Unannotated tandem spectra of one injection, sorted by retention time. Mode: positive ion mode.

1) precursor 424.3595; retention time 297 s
424.365 100
239.150 77
407.340 45
133.085 24
89.062 11
88.111 11
177.108 8
149.019 5
59.065 3
149.036 3
206.118 2
85.104 2
259.978 2
195.129 2

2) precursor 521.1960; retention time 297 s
417.159 100
521.199 75
59.064 11
361.096 10
147.020 8
305.030 5
147.117 4
165.030 4
210.990 3
88.113 3
225.071 2
228.999 2
117.007 2

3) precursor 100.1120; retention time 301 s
55.057 100
100.114 87
83.086 74
53.043 6
58.067 3

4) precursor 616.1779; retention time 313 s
616.176 100
557.163 13
357.068 1
281.053 1
339.285 1
599.315 1
542.146 1
299.069 1
299.088 1
284.065 1
283.019 1
282.061 1
268.993 1

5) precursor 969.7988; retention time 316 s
969.792 100
657.477 88
952.766 28
175.132 5
233.174 5
291.215 4
349.260 4
407.299 2
117.091 2
465.338 2

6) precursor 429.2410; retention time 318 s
165.089 100
429.240 98
205.120 10
163.113 6
191.106 5
137.095 5
289.219 5
149.097 5
187.117 5
219.136 4
119.085 4
401.344 3
177.094 3
88.112 3

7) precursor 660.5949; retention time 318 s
270.315 100
660.598 6
519.507 5
199.020 4
642.492 3
484.406 2

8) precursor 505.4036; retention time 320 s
505.404 100
59.063 26
445.377 10
487.380 4
115.088 3
165.087 3
417.153 1
392.302 1

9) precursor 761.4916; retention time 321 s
761.499 100
219.177 78
620.508 78
744.547 75
184.070 62
744.459 25
339.291 21
688.404 21
744.509 19
639.842 18
185.082 13

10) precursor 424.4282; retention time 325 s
239.147 100
424.426 52
59.063 50
407.337 41
364.254 26
133.086 18
89.059 14
355.251 7
162.946 7
88.114 7
406.073 5
177.111 5
364.762 5
149.026 4

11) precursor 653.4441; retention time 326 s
653.453 100
119.084 9
636.322 5
469.364 3
263.134 3
618.515 3
294.252 2
413.261 2
617.522 2
593.348 2
430.197 2
453.348 2
635.583 2
468.360 1

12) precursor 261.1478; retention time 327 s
98.976 100
160.036 61
141.040 61
98.986 33
244.159 21
158.998 17
59.063 10

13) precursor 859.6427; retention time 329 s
413.267 100
859.642 40
469.365 15
469.334 8

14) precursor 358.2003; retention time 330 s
341.093 100
229.040 6
88.111 5
165.063 4
251.042 4
265.065 2
102.128 2

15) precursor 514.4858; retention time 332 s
514.481 100
88.113 68
413.266 19
415.210 18
100.113 6
133.093 5
454.356 4
88.076 3
115.041 2
149.026 2
327.202 2
59.069 2

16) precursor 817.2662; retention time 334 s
730.540 100
219.174 22
179.106 14
800.529 14
184.073 13
688.401 9
744.460 7
806.534 5
752.513 5
470.232 4
582.350 3
782.518 3
800.502 2
800.575 2

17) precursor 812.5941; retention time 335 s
754.538 100
812.584 80
184.072 14
752.514 7

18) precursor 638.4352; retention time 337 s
638.434 100
621.311 37
88.113 23
509.187 9
565.249 7
453.123 3
335.179 2
223.052 1
279.119 1

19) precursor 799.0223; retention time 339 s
391.287 100
799.034 28
149.023 19
184.074 16
740.526 8
261.152 8
408.316 6
787.577 5
167.031 5
219.178 5
113.137 3

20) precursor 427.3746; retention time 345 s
427.374 100
185.116 88
315.255 55
319.200 17
139.112 14
121.103 10
297.296 7
165.092 6
149.096 5
69.075 4
410.398 3
397.759 3
57.075 2

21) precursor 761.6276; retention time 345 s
703.574 100
184.073 29

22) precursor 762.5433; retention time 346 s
704.575 100
184.073 25
703.569 8
185.075 3
621.502 3
573.488 2

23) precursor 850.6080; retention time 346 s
792.554 100
850.603 38
184.071 12

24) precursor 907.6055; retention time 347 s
630.544 100
628.537 52
629.542 44
907.596 43
890.571 40
627.535 8
806.568 4
342.308 4
343.311 3
341.303 3

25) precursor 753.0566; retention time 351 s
725.558 100
703.577 69
184.074 48
753.049 46
666.484 28
542.495 22
743.477 16
619.473 15
726.560 8
744.557 3

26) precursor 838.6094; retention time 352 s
780.555 100
838.607 24
184.073 11

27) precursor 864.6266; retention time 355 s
806.570 100
184.073 11

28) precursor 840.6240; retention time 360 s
782.570 100
184.073 25
781.479 5
657.488 4

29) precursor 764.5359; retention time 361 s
623.503 100
184.074 26
706.541 23
579.537 10
339.293 5
705.484 4
337.280 3
726.555 2

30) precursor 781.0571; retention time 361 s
184.073 100
781.052 58
755.541 13
732.558 12
754.540 12
733.560 7
721.477 6
124.999 4
597.487 4
696.463 3
478.329 3
770.482 3
756.543 3
550.337 3

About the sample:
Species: Rattus norvegicus
Sex: Female
Treatment: 8 weeks exercise training
Method: RP LC-QTOF
Material: plasma
Time: 106 week of age
Strain: high responder to training (HRT)
Data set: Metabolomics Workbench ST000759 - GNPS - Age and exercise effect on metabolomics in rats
